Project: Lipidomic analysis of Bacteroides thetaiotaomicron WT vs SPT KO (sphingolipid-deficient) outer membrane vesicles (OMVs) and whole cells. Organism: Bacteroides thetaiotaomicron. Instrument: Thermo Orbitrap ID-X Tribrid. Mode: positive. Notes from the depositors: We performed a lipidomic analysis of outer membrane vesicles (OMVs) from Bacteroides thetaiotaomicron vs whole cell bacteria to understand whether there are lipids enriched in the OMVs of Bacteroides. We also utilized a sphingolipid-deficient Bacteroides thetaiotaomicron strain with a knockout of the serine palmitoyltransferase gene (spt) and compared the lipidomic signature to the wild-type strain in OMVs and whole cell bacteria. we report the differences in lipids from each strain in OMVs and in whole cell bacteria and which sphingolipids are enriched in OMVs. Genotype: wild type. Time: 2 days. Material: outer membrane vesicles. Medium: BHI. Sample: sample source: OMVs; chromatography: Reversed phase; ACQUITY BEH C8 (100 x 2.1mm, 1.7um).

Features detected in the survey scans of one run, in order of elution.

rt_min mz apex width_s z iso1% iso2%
13.31 954.854 6.1e4 7 - - -
13.31 689.769 6.1e4 12 - - -
13.31 802.787 5.6e4 17 - - -
13.32 532.830 6.6e4 22 - - -
13.32 449.886 6.2e4 29 - - -
13.32 687.292 5.1e4 2 - - -
13.33 680.827 5.7e4 23 - - -
13.33 427.282 5.2e4 12 - - -
13.33 858.741 1.2e5 14 - - -
13.33 953.851 7.0e4 8 - - -
13.33 677.786 6.7e4 5 - - -
13.33 509.885 6.0e4 58 - - -
13.33 694.785 5.2e4 14 - - -
13.33 942.855 4.8e4 4 - - -
13.34 316.953 8.2e4 114 - - -
13.34 635.800 7.0e4 43 - - -
13.35 505.840 8.2e4 61 - - -
13.35 664.787 5.0e4 4 - - -
13.35 232.928 1.8e5 5 - - -
13.35 579.843 6.8e4 3 - - -
13.35 283.908 6.6e4 31 - - -
13.36 1000.682 9.8e4 31 - - -
13.36 619.810 5.7e4 18 - - -
13.36 733.783 5.7e4 12 - - -
13.37 496.421 7.2e4 47 - - -
13.37 220.945 4.8e4 8 - - -
13.37 237.164 4.8e4 49 - - -
13.37 234.950 2.1e5 155 - - -
13.37 248.966 1.2e5 152 - - -
13.37 699.790 8.8e4 25 - - -
13.37 941.851 6.9e4 8 - - -
13.37 452.395 6.7e4 103 - - -
13.37 936.895 5.9e4 4 - - -
13.37 771.752 5.8e4 4 - - -
13.37 528.842 5.8e4 16 - - -
13.37 824.742 5.2e4 4 - - -
13.37 871.729 5.2e4 3 - - -
13.38 777.769 7.6e4 5 - - -
13.38 716.789 5.5e4 5 - - -
13.38 530.837 2.7e5 137 - - -
13.38 774.761 6.6e4 12 - - -
13.38 832.743 5.9e4 4 - - -
13.38 687.292 5.1e4 3 - - -
13.38 436.851 4.8e4 4 - - -
13.39 446.911 1.9e5 78 - - -
13.39 668.804 6.0e4 4 - - -
13.39 460.927 5.6e4 13 - - -
13.39 892.737 5.4e4 4 - - -
13.40 644.802 1.6e5 6 - - -
13.40 761.761 9.3e4 11 - - -
13.40 506.858 8.3e4 26 - - -
13.40 648.801 6.9e4 5 - - -
13.40 628.818 6.2e4 11 - - -
13.40 804.769 5.1e4 3 - - -
13.40 368.901 4.8e4 7 - - -
13.40 613.817 9.1e4 17 - - -
13.40 525.872 5.4e4 3 - - -
13.40 549.841 5.1e4 5 - - -
13.41 232.928 2.0e5 3 - - -
13.41 906.695 7.4e4 35 - - -
13.41 457.885 6.8e4 81 - - -
13.41 570.458 6.1e4 169 - - -
13.41 764.771 6.1e4 4 - - -
13.41 741.770 5.3e4 3 - - -
13.41 579.843 5.2e4 3 - - -
13.41 758.752 5.0e4 4 - - -
13.41 1034.682 4.8e4 3 - - -
13.42 760.799 1.2e5 38 - - -
13.42 802.788 6.4e4 5 - - -
13.42 422.835 5.6e4 11 - - -
13.42 974.683 5.4e4 12 - - -
13.42 709.802 5.4e4 7 - - -
13.42 680.480 5.0e4 4 - - -
13.43 454.910 2.9e5 97 - - -
13.43 770.773 6.7e4 38 - - -
13.43 570.823 6.6e4 19 - - -
13.43 350.902 6.4e4 80 - - -
13.43 245.923 5.0e4 5 - - -
13.44 1425.392 1.7e5 9 1 124 99
13.44 530.896 7.1e4 40 - - -
13.44 590.885 5.3e4 20 - - -
13.44 549.829 9.8e4 7 - - -
13.44 537.395 6.7e4 51 - - -
13.44 648.801 6.5e4 2 - - -
13.44 1006.700 5.5e4 6 - - -
13.45 290.296 8.4e4 85 - - -
13.45 574.845 5.8e4 9 - - -
13.45 820.747 5.2e4 5 - - -
13.46 232.928 2.0e5 4 - - -
13.46 511.836 1.0e5 27 - - -
13.46 1429.388 8.7e4 8 - - -
13.46 526.431 8.3e4 90 - - -
13.46 764.770 6.5e4 9 - - -
13.46 700.810 1.7e5 53 - - -
13.46 576.869 1.5e5 69 - - -
13.46 728.783 1.4e5 94 - - -
13.46 912.712 1.1e5 58 - - -
13.46 790.753 9.5e4 42 - - -
13.46 638.811 8.5e4 21 - - -
13.46 345.879 8.3e4 30 - - -
13.46 842.747 7.8e4 4 - - -
13.46 468.926 6.8e4 66 - - -
13.46 898.755 5.7e4 10 - - -
13.46 867.740 5.3e4 2 - - -
13.46 510.855 5.0e4 2 - - -
13.47 720.784 1.6e5 65 - - -
13.47 606.824 8.4e4 38 - - -
13.47 774.761 7.9e4 16 - - -
13.48 1428.389 1.1e5 9 - - -
13.48 503.868 7.2e4 44 - - -
13.48 750.782 5.9e4 5 - - -
13.48 448.834 2.2e5 101 - - -
13.48 1424.391 1.4e5 9 - - -
13.48 438.379 1.2e5 229 - - -
13.48 612.840 9.7e4 129 - - -
13.48 677.785 6.5e4 3 - - -
13.48 926.728 6.2e4 10 - - -
13.48 286.898 6.1e4 20 - - -
13.48 781.768 5.9e4 2 - - -
13.48 901.733 5.7e4 14 - - -
13.48 698.828 5.6e4 19 - - -
13.48 683.782 5.5e4 4 - - -
13.48 689.801 5.5e4 4 - - -
13.48 952.727 5.3e4 5 - - -
13.48 638.309 5.0e4 9 - - -
13.49 244.264 1.4e5 66 - - -
13.49 475.837 7.3e4 39 - - -
13.49 316.881 4.8e4 3 - - -
13.50 386.923 2.6e5 97 - - -
13.50 476.865 1.5e5 63 - - -
13.50 427.882 1.4e5 48 1 28 -
13.50 884.740 1.1e5 33 - - -
13.50 330.896 1.1e5 53 - - -
13.50 668.805 7.0e4 3 - - -
13.50 412.899 6.7e4 67 - - -
13.50 534.858 6.0e4 6 - - -
13.50 810.786 5.4e4 10 - - -
13.50 594.828 4.9e4 5 - - -
13.50 618.807 3.1e5 45 - - -
13.50 443.869 1.2e5 78 - - -
13.50 734.800 9.9e4 26 - - -
13.50 518.844 9.9e4 8 - - -
13.50 652.855 9.2e4 32 - - -
13.50 1014.697 7.4e4 8 - - -
13.50 641.816 7.3e4 51 - - -
13.50 771.774 7.3e4 58 - - -
13.50 268.926 7.0e4 63 - - -
13.50 547.827 6.8e4 5 - - -
13.50 656.798 6.1e4 5 - - -
13.50 672.804 6.0e4 7 - - -
13.50 1031.691 5.9e4 5 - - -
13.50 605.794 5.9e4 5 - - -
13.50 375.882 5.9e4 17 - - -
13.50 832.745 5.6e4 6 - - -
13.50 503.268 5.4e4 9 - - -
13.50 621.781 5.1e4 9 - - -
13.50 959.707 4.9e4 4 - - -
13.51 462.850 2.5e5 87 - - -
13.51 469.329 1.1e5 39 - - -
13.51 344.912 9.1e4 20 - - -
13.51 703.787 8.6e4 44 - - -
13.51 875.735 5.1e4 3 - - -
13.51 768.798 1.2e5 36 - - -
13.51 512.416 5.8e4 25 - - -
13.51 555.846 5.6e4 6 - - -
13.51 594.801 4.9e4 9 - - -
13.52 686.794 3.3e5 47 - - -
13.52 332.892 3.2e5 149 - - -
13.52 598.825 2.0e5 142 - - -
13.52 876.741 1.1e5 20 - - -
13.52 641.794 9.4e4 11 - - -
13.52 478.826 7.3e4 37 - - -
13.52 758.776 6.1e4 22 - - -
13.52 771.752 5.3e4 14 - - -
13.52 718.277 4.8e4 5 - - -
13.53 232.928 2.2e5 4 - - -
13.53 646.780 2.2e5 107 - - -
13.53 390.917 2.2e5 49 - - -
13.53 709.781 1.1e5 13 - - -
13.53 878.722 8.4e4 24 - - -
13.53 607.825 7.2e4 4 - - -
13.53 322.952 7.0e4 37 - - -
13.53 860.734 6.2e4 6 - - -
13.53 751.770 5.3e4 5 - - -
13.53 678.796 3.3e5 50 - - -
13.53 516.880 2.2e5 46 - - -
13.53 706.827 1.0e5 49 - - -
13.53 441.898 9.4e4 34 - - -
13.53 557.840 9.2e4 29 - - -
13.53 654.818 7.1e4 5 - - -
13.53 918.729 6.5e4 14 - - -
13.54 714.767 2.1e5 98 - - -
13.54 616.825 1.9e5 78 - - -
13.54 870.724 1.6e5 38 - - -
13.54 544.853 1.5e5 122 - - -
13.54 844.725 1.5e5 50 - - -
13.54 675.787 1.3e5 28 - - -
13.54 662.788 1.1e5 18 - - -
13.54 631.803 1.0e5 29 - - -
13.54 651.810 9.5e4 22 - - -
13.54 938.712 9.2e4 23 - - -
13.54 833.746 7.7e4 18 - - -
13.54 311.940 7.6e4 52 - - -
13.54 458.275 6.8e4 30 - - -
13.54 980.699 6.5e4 9 - - -
13.54 677.786 5.6e4 4 - - -
13.54 872.756 5.3e4 14 - - -
13.55 672.779 3.0e5 48 1 20 -
13.55 516.822 2.9e5 144 - - -
13.55 802.737 2.2e5 39 - - -
13.55 597.809 1.0e5 14 - - -
13.55 762.780 1.0e5 18 - - -
13.55 444.888 9.1e4 18 - - -
13.55 690.789 8.8e4 18 - - -
13.55 573.828 8.7e4 54 - - -
13.55 674.811 8.1e4 18 - - -
13.55 236.072 8.0e4 93 - - -
13.55 604.817 7.2e4 47 - - -
13.55 824.742 6.3e4 7 - - -
13.55 237.079 6.1e4 76 - - -
13.55 427.282 5.5e4 15 - - -
13.55 546.814 5.5e4 13 - - -
13.55 498.859 5.3e4 3 - - -
13.55 593.839 5.3e4 4 - - -
13.55 621.815 5.0e4 5 - - -
13.55 660.795 1.6e5 108 - - -
13.55 346.908 1.4e5 149 - - -
13.55 776.738 1.4e5 37 - - -
13.55 830.768 1.1e5 21 - - -
13.55 229.937 1.1e5 69 - - -
13.55 492.842 1.1e5 27 - - -
13.55 727.767 7.8e4 33 - - -
13.55 967.866 6.7e4 10 - - -
13.55 765.758 6.2e4 9 - - -
13.55 792.746 5.5e4 10 - - -
13.55 379.928 5.5e4 7 - - -
13.55 892.737 5.4e4 8 - - -
13.55 273.955 5.0e4 7 - - -
13.56 452.870 3.0e5 265 - - -
13.56 808.754 2.2e5 36 - - -
13.56 632.823 2.0e5 35 - - -
13.56 282.204 2.0e5 284 - - -
13.56 450.873 1.7e5 220 - - -
13.56 646.838 1.1e5 33 - - -
13.56 373.910 9.8e4 33 - - -
13.56 685.804 9.0e4 16 - - -
13.56 706.773 8.1e4 14 - - -
13.56 310.238 7.9e4 47 - - -
13.56 689.769 7.3e4 18 - - -
13.56 490.881 5.3e4 4 - - -
13.57 482.405 1.3e5 179 - - -
13.57 822.769 1.2e5 27 - - -
13.57 579.823 1.2e5 16 - - -
13.57 566.824 9.2e4 28 - - -
13.57 648.801 8.3e4 11 - - -
13.57 628.794 7.5e4 21 - - -
13.57 672.804 7.0e4 12 - - -
13.57 625.827 6.5e4 27 - - -
13.57 898.755 6.2e4 7 - - -
13.57 955.866 5.4e4 6 - - -
13.57 839.762 4.9e4 6 - - -
13.57 454.867 2.4e5 264 - - -
13.57 421.322 1.2e5 207 - - -
13.57 617.816 9.5e4 22 - - -
13.57 864.707 8.1e4 25 - - -
13.57 332.316 7.1e4 99 - - -
13.57 776.794 5.9e4 41 - - -
13.57 702.786 5.7e4 14 - - -
13.57 582.832 5.4e4 4 - - -
13.57 872.727 5.0e4 3 - - -
13.58 376.902 3.4e5 53 - - -
13.58 692.811 2.5e5 54 - - -
13.58 578.792 1.2e5 49 - - -
13.58 576.815 1.2e5 18 - - -
13.58 932.695 1.1e5 21 - - -
13.58 489.853 9.8e4 37 - - -
13.58 348.869 9.4e4 33 - - -
13.58 365.912 7.9e4 54 - - -
13.58 471.841 6.4e4 5 - - -
13.58 422.835 4.9e4 8 - - -
13.59 716.789 7.8e4 11 - - -
13.59 300.914 7.1e4 63 - - -
13.59 724.787 6.5e4 9 - - -
13.59 810.785 5.2e4 7 - - -
13.59 604.791 2.8e5 39 - - -
13.59 630.841 1.4e5 41 - - -
13.59 586.831 9.3e4 11 - - -
13.59 495.869 9.2e4 30 - - -
13.59 607.825 5.6e4 5 - - -
13.59 802.762 4.8e4 2 - - -
13.60 232.928 2.1e5 3 - - -
13.60 638.840 2.0e5 52 - - -
13.60 584.868 1.6e5 44 - - -
13.60 734.749 1.4e5 28 - - -
13.60 796.770 1.1e5 51 - - -
13.60 682.794 8.6e4 17 - - -
13.60 404.933 8.1e4 27 - - -
13.60 275.164 7.2e4 39 - - -
13.60 534.859 7.1e4 16 - - -
13.60 829.748 6.3e4 16 - - -
13.60 276.946 5.7e4 4 - - -
13.60 693.773 5.5e4 14 - - -
13.60 620.780 5.4e4 20 - - -
13.61 746.783 2.0e5 46 - - -
13.61 859.606 1.6e5 178 - - -
13.61 583.823 1.2e5 23 - - -
13.61 359.895 1.1e5 36 - - -
13.61 743.775 1.1e5 24 - - -
13.61 563.815 8.6e4 22 - - -
13.61 714.826 8.4e4 20 - - -
13.61 1014.695 7.8e4 5 - - -
13.61 521.852 7.6e4 30 - - -
13.61 215.921 7.3e4 35 - - -
13.61 442.868 5.7e4 4 - - -
13.61 570.824 5.6e4 6 - - -
13.61 536.829 4.9e4 5 - - -
13.61 368.901 4.8e4 19 - - -
13.61 552.837 1.0e5 11 - - -
13.61 842.747 6.8e4 2 - - -
13.61 854.743 6.1e4 4 - - -
13.61 820.747 5.8e4 14 - - -
13.61 555.846 5.7e4 5 - - -
13.61 420.912 5.5e4 4 - - -
13.61 683.782 5.5e4 8 - - -
13.61 652.515 5.4e4 12 - - -
13.61 594.800 5.2e4 10 - - -
13.61 498.859 4.8e4 11 - - -
13.62 816.752 1.9e5 43 - - -
13.62 748.764 1.7e5 30 - - -
13.62 545.830 1.3e5 33 - - -
13.62 514.844 8.1e4 27 - - -
13.62 286.898 5.2e4 6 - - -
13.62 1048.684 5.1e4 4 - - -
13.62 318.876 2.9e5 156 - - -
13.62 232.928 2.1e5 2 - - -
13.62 500.883 1.7e5 84 - - -
13.62 607.800 1.1e5 3 - - -
13.62 290.925 9.8e4 34 - - -
13.62 481.854 9.3e4 33 - - -
13.62 421.233 9.2e4 12 - - -
13.62 696.782 8.3e4 24 - - -
13.62 730.775 7.7e4 13 - - -
13.62 622.801 7.2e4 17 - - -
13.62 920.711 6.9e4 27 - - -
13.62 717.775 6.0e4 5 - - -
13.62 952.727 5.0e4 5 - - -
13.63 754.782 2.5e5 50 - - -
13.63 644.857 7.6e4 65 - - -
13.63 620.825 7.3e4 26 - - -
13.63 1006.698 6.6e4 5 - - -
13.63 647.811 6.6e4 32 - - -
13.63 777.768 5.9e4 14 - - -
13.63 528.842 5.2e4 19 - - -
13.63 824.742 5.0e4 17 - - -
13.64 302.938 3.1e5 148 - - -
13.64 592.808 1.3e5 64 - - -
13.64 612.810 6.2e4 4 - - -
13.64 811.762 5.7e4 6 - - -
13.64 774.815 5.6e4 4 - - -
13.64 518.860 4.9e4 9 - - -
13.64 988.698 4.9e4 4 - - -
13.64 860.609 1.1e5 56 - - -
13.64 297.924 9.6e4 53 - - -
13.64 946.709 9.2e4 30 - - -
13.64 974.682 7.2e4 16 - - -
13.64 375.881 6.3e4 11 - - -
13.64 626.797 6.1e4 21 - - -
13.64 783.256 6.0e4 6 - - -
13.64 547.827 5.0e4 8 - - -
13.65 740.766 3.3e5 51 1 18 -
13.65 562.854 3.0e5 75 - - -
13.65 362.885 2.2e5 46 - - -
13.65 652.797 2.1e5 157 - - -
13.65 218.911 8.9e4 35 - - -
13.65 200.938 7.6e4 52 - - -
13.65 308.936 6.7e4 44 - - -
13.65 416.856 6.6e4 36 - - -
13.65 782.813 5.0e4 11 - - -
13.66 480.887 7.6e4 68 - - -
13.66 860.734 7.6e4 5 - - -
13.66 572.830 6.2e4 5 - - -
13.66 826.740 5.5e4 9 - - -
13.66 354.885 5.2e4 15 - - -
13.66 680.481 5.0e4 4 - - -
13.66 232.928 2.0e5 12 - - -
13.66 684.813 8.2e4 35 - - -
13.66 712.790 7.3e4 21 - - -
13.66 770.774 6.7e4 6 - - -
13.66 419.883 5.3e4 16 - - -
13.66 708.804 5.0e4 2 - - -
13.67 850.742 1.2e5 46 - - -
13.67 384.868 7.5e4 55 - - -
13.67 708.750 7.4e4 45 - - -
13.67 825.744 5.5e4 12 - - -
13.67 638.309 5.3e4 14 - - -
13.68 814.770 6.3e4 18 - - -
13.68 539.838 5.8e4 8 - - -
13.68 398.884 1.0e5 61 - - -
13.68 722.766 6.9e4 17 - - -
13.68 550.870 5.3e4 7 - - -
